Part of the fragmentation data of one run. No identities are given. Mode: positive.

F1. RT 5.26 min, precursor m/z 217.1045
Medium, 8-33%: 152.074 153.054 193.183 194.107 197.922 | Strong, >33%: 99.043 198.140 200.166 217.102

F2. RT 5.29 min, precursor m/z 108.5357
Weak, <8%: 98.571 98.644 98.944 | Medium, 8-33%: 95.634 98.466 | Strong, >33%: 86.505 97.516 98.512

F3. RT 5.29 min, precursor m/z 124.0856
Strong, >33%: 97.027 109.045 109.063 120.973 124.087

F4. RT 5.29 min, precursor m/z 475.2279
Weak, <8%: 249.918 250.144 | Medium, 8-33%: 170.136 205.081 220.952 229.143 273.208 274.172 277.179 288.897 341.016 443.274 459.146 459.265 461.155 472.303 | Strong, >33%: 135.003 221.114 230.246 239.037 244.268 249.107 250.110 351.417 361.237 377.091

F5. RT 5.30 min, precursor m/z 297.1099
Weak, <8%: 82.049 139.073 142.147 209.011 237.199 239.172 245.229 249.183 | Medium, 8-33%: 86.104 95.085 101.025 142.939 142.956 162.104 226.955 237.175 256.998 257.249 268.159 272.696 279.158 280.260 281.171 295.178 | Strong, >33%: 297.109

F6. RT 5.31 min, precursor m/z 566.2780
Weak, <8%: 217.162 275.121 297.320 549.287 | Medium, 8-33%: 93.068 142.940 173.092 205.110 227.174 231.094 255.928 267.121 269.260 274.879 276.134 279.088 288.924 296.905 297.176 300.103 315.125 317.172 331.187 345.229 359.215 371.047 488.235 513.399 521.276 538.573 552.343 563.391 564.330 566.273 | Strong, >33%: 297.110 298.110

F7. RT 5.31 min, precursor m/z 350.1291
Medium, 8-33%: 172.966 174.024 174.946 190.959 196.911 197.917 199.146 209.054 223.170 249.120 291.086 293.081 307.260 311.105 327.993 329.092 337.180 346.112 346.304 348.313 | Strong, >33%: 133.070 136.917 154.934 156.927 172.940 173.945 179.980 309.106 327.111 345.128 350.130

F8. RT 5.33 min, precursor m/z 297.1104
Weak, <8%: 188.162 269.188 270.125 294.925 | Medium, 8-33%: 99.082 99.120 111.080 125.094 142.941 153.094 175.093 227.962 235.128 239.237 257.131 257.249 278.139 279.157 279.236 279.966 280.272 281.058 | Strong, >33%: 297.109

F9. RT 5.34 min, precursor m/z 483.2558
Weak, <8%: 129.065 | Medium, 8-33%: 96.086 119.091 157.119 214.886 221.878 239.135 243.052 245.136 247.082 297.118 313.089 326.767 367.026 418.229 425.189 428.290 449.313 463.087 480.247 | Strong, >33%: 483.258

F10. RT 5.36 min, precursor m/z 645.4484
Weak, <8%: 234.138 261.042 321.157 396.335 437.203 469.164 627.346 642.378 | Medium, 8-33%: 101.057 119.100 126.048 172.099 228.124 230.252 268.261 275.134 290.104 290.246 291.257 313.107 335.219 335.300 336.302 347.093 371.327 388.326 394.310 395.308 397.931 411.685 425.259 438.191 438.220 460.259 517.100 | Strong, >33%: 393.307

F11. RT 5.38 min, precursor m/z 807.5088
Medium, 8-33%: 126.052 213.098 214.150 251.177 253.909 254.994 268.258 271.201 290.244 309.169 319.087 335.298 335.326 336.307 344.945 390.248 392.348 393.214 393.353 395.247 395.322 407.072 409.281 437.191 438.189 455.224 461.228 470.241 471.151 472.278 505.096 584.954 635.363 649.167 | Strong, >33%: 393.309 394.312

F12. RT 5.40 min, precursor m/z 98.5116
Strong, >33%: 87.003 88.025

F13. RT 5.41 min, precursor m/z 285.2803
Medium, 8-33%: 211.965 225.028 268.256 | Strong, >33%: 93.066 103.074 107.073 119.085 163.131 169.119 244.943 285.278

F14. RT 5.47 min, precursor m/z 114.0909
Strong, >33%: 91.005 114.092

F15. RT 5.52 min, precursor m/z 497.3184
Medium, 8-33%: 133.084 173.073 173.102 181.085 245.229 250.138 250.175 252.088 253.130 253.181 255.044 255.102 256.102 266.205 268.158 268.213 270.184 282.162 300.833 312.189 323.176 326.163 331.147 345.335 357.104 364.991 365.123 365.329 389.093 419.083 423.244 445.364 495.236 495.327 | Strong, >33%: 172.095 254.097

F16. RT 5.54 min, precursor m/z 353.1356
Weak, <8%: 235.976 291.175 | Medium, 8-33%: 95.085 183.787 201.129 222.150 227.125 295.120 295.164 306.156 311.128 331.295 350.326 351.417 | Strong, >33%: 353.135

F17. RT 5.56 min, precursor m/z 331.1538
Weak, <8%: 95.104 130.889 131.075 139.157 142.937 149.987 150.071 163.149 184.188 229.158 261.019 261.131 268.268 268.290 269.279 278.219 291.861 305.193 311.112 316.782 329.189 329.320 329.355 | Medium, 8-33%: 149.056 150.005 166.997 204.765 316.142 | Strong, >33%: 148.988 331.153

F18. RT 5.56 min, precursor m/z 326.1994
Medium, 8-33%: 85.098 97.061 209.123 220.196 265.249 | Strong, >33%: 103.888 109.101 123.987 140.069 144.031 152.998 175.124 181.983 183.146 183.178 184.182 187.032 189.134 200.867 201.184 201.222 202.187 219.199 219.223 250.260 266.205 267.267 273.182 285.285 303.290 307.204

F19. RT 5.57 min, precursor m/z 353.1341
Medium, 8-33%: 112.042 162.056 225.185 229.146 232.783 247.163 297.148 306.817 309.200 310.215 311.171 319.228 336.107 | Strong, >33%: 195.132 273.172 295.260 311.125 331.300 338.221 340.682 351.253 353.139

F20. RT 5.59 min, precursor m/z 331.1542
Weak, <8%: 150.814 307.162 314.106 | Medium, 8-33%: 77.044 105.028 110.056 141.087 150.067 150.979 151.095 166.997 174.145 211.108 211.207 212.126 268.267 270.275 295.241 296.289 297.309 315.121 315.679 328.652 329.308 329.363 | Strong, >33%: 148.988 149.061

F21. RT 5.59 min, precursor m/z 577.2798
Medium, 8-33%: 74.928 97.023 142.934 200.101 218.747 229.086 244.734 259.217 273.185 275.203 276.011 289.145 291.134 311.090 311.174 311.831 313.112 314.085 316.772 329.137 352.136 353.137 364.212 408.999 496.350 518.248 522.378 537.281 557.310 559.368 560.393 561.340 574.314 575.310 | Strong, >33%: 311.124 312.129

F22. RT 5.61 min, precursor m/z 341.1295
Weak, <8%: 155.194 | Medium, 8-33%: 91.060 109.101 147.957 163.080 172.942 190.950 213.144 244.110 250.997 252.975 261.176 269.103 270.157 279.188 284.165 289.133 289.207 300.020 306.118 307.103 323.115 323.253 324.743 325.112 339.179 339.245 | Strong, >33%: 136.921 154.930 240.226 305.110 341.132

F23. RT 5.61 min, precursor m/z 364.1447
Medium, 8-33%: 140.924 149.093 177.114 196.981 197.995 243.163 261.195 263.201 283.214 300.113 305.110 305.134 310.877 313.170 320.259 332.110 341.794 343.119 343.148 344.254 347.233 359.173 360.140 360.957 361.142 | Strong, >33%: 113.134 136.921 154.929 155.082 167.105 172.943 190.950 323.127 341.132 342.127 359.139

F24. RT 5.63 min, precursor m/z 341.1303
Weak, <8%: 261.176 | Medium, 8-33%: 104.071 136.915 138.918 142.937 147.078 154.933 155.181 171.099 172.943 240.234 248.199 270.233 285.222 289.140 294.209 302.286 304.260 305.113 323.126 324.116 325.155 338.414 339.146 339.304 | Strong, >33%: 184.078 264.130 341.130

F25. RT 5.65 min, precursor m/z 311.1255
Weak, <8%: 126.841 | Medium, 8-33%: 95.085 112.075 142.938 177.164 198.062 202.086 214.033 217.215 228.079 229.110 268.262 275.199 291.134 293.210 295.222 | Strong, >33%: 311.123

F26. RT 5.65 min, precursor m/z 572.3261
Weak, <8%: 121.899 138.965 212.918 213.263 255.232 287.931 289.996 291.178 307.148 325.263 341.130 343.126 359.132 456.203 569.323 569.408 570.595 | Medium, 8-33%: 118.084 120.956 190.954 227.128 261.996 271.836 289.207 289.292 290.141 291.134 297.227 327.284 342.129 383.230 426.116 491.301 509.308 515.085 | Strong, >33%: 289.143

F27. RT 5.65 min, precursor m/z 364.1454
Weak, <8%: 207.056 | Medium, 8-33%: 175.064 180.933 197.995 243.170 250.078 269.149 305.103 323.124 324.116 342.129 342.247 343.089 344.874 345.133 361.135 361.199 362.148 362.231 | Strong, >33%: 136.921 154.931 172.942 190.954 265.198 341.134 353.174 359.146 359.196

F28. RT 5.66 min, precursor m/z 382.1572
Medium, 8-33%: 136.919 138.167 154.938 169.913 172.943 183.052 190.953 231.161 251.183 281.107 282.188 283.235 341.181 342.133 346.138 360.148 376.111 377.137 377.164 380.127 | Strong, >33%: 193.033 195.958 213.978 231.974 263.156 282.282 302.134 304.315 323.116 341.130 359.144 363.250 364.140 365.148 379.155 382.160

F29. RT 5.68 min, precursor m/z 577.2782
Medium, 8-33%: 99.043 109.096 120.964 139.073 141.990 142.939 171.133 235.113 252.167 257.271 269.214 280.215 290.168 291.138 297.210 311.181 313.123 313.159 315.224 329.143 330.142 387.249 389.235 407.168 421.194 434.193 500.927 527.261 531.221 542.381 557.428 561.354 562.296 | Strong, >33%: 289.140 311.127 312.128

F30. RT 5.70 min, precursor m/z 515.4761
Weak, <8%: 157.082 162.200 166.097 240.234 255.159 468.255 | Medium, 8-33%: 99.041 179.095 189.126 207.056 210.837 234.123 240.166 241.233 251.126 257.871 258.280 259.242 259.250 259.268 259.280 260.861 261.086 304.211 313.159 327.209 328.703 357.171 375.197 386.725 406.298 460.284 491.287 499.339 513.336 | Strong, >33%: 258.241

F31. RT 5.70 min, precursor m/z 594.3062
Weak, <8%: 190.951 271.188 319.108 330.142 | Medium, 8-33%: 98.101 114.134 142.942 143.106 173.133 176.960 192.879 211.163 233.172 268.175 272.942 274.873 280.242 289.130 290.148 291.144 292.051 292.965 307.141 311.169 312.132 313.134 327.099 338.275 344.748 352.150 382.160 511.356 559.349 577.272 591.389 | Strong, >33%: 311.125

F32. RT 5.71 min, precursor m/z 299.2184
Weak, <8%: 127.085 278.822 | Medium, 8-33%: 99.114 108.055 108.964 123.114 133.090 144.011 151.144 168.034 177.063 192.184 195.127 199.096 235.204 237.211 247.172 257.153 257.246 258.283 259.130 275.246 276.262 283.211 283.277 | Strong, >33%: 282.283 299.218

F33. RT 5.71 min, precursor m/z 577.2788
Weak, <8%: 89.062 309.172 384.250 557.287 | Medium, 8-33%: 95.050 99.043 120.962 121.956 147.115 178.973 230.134 234.138 258.248 259.278 269.188 270.177 280.221 311.827 312.131 313.123 323.183 327.205 329.137 331.212 333.187 352.147 357.205 389.191 432.116 537.281 541.325 562.989 574.333 574.386 575.334 | Strong, >33%: 311.125

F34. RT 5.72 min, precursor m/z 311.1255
Weak, <8%: 295.260 | Medium, 8-33%: 101.061 142.936 160.947 161.093 169.087 220.078 241.156 248.114 270.255 277.205 294.209 295.185 295.221 | Strong, >33%: 311.128

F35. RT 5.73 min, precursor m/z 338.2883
Medium, 8-33%: 90.946 101.059 133.085 135.093 151.095 165.166 172.037 177.108 178.118 194.112 195.124 253.048 258.277 274.135 296.943 299.167 304.159 322.264 323.115 336.207 | Strong, >33%: 89.058 280.226 321.258

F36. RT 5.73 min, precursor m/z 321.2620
Medium, 8-33%: 85.098 89.061 102.093 123.043 133.084 151.095 164.977 166.087 177.110 178.120 197.126 215.202 231.031 257.106 269.191 297.097 302.224 319.139 | Strong, >33%: 195.123 280.225 321.263

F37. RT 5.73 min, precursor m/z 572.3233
Weak, <8%: 349.995 456.008 | Medium, 8-33%: 136.918 139.021 173.105 190.967 198.087 255.130 258.279 259.246 280.222 291.138 313.212 345.195 359.139 413.045 413.271 414.270 437.267 509.326 540.493 548.509 551.357 557.320 569.346 570.277 570.348 | Strong, >33%: 109.101 120.959 289.148

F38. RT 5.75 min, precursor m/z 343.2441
Weak, <8%: 81.074 123.118 133.088 140.064 154.936 163.075 190.948 197.115 206.150 213.077 240.233 241.236 241.774 254.930 263.233 266.137 279.181 282.282 289.130 298.366 308.009 322.355 323.119 325.162 326.160 326.275 327.108 327.256 338.111 341.137 341.262 | Medium, 8-33%: 109.877 177.116 255.232 280.165 | Strong, >33%: 343.243

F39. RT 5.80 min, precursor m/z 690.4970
Medium, 8-33%: 89.059 96.045 131.066 133.085 153.074 159.104 177.108 178.126 200.152 215.204 217.203 229.053 278.849 314.120 329.168 331.842 338.217 341.185 367.235 387.163 403.286 409.152 426.986 431.302 473.245 502.276 511.176 563.362 583.987 593.252 609.750 663.912 673.475 674.477 688.455 | Strong, >33%: 690.499

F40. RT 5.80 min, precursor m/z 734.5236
Medium, 8-33%: 133.087 161.108 177.108 178.115 199.118 247.176 259.220 265.175 293.193 325.948 360.014 377.971 379.825 385.174 395.235 398.145 418.847 442.855 492.932 501.309 505.274 507.309 541.131 559.185 567.077 571.393 572.291 582.950 637.173 675.414 685.318 697.817 711.050 724.909 725.659 | Strong, >33%: 734.525

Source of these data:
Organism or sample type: Homo sapiens
MS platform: maXis
Sample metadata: treatment: personal products before study; material: skin swab, Face; time: week 0; method: C18 positive ESI, maXis Q-TOF; clinical group: healthy
Dataset: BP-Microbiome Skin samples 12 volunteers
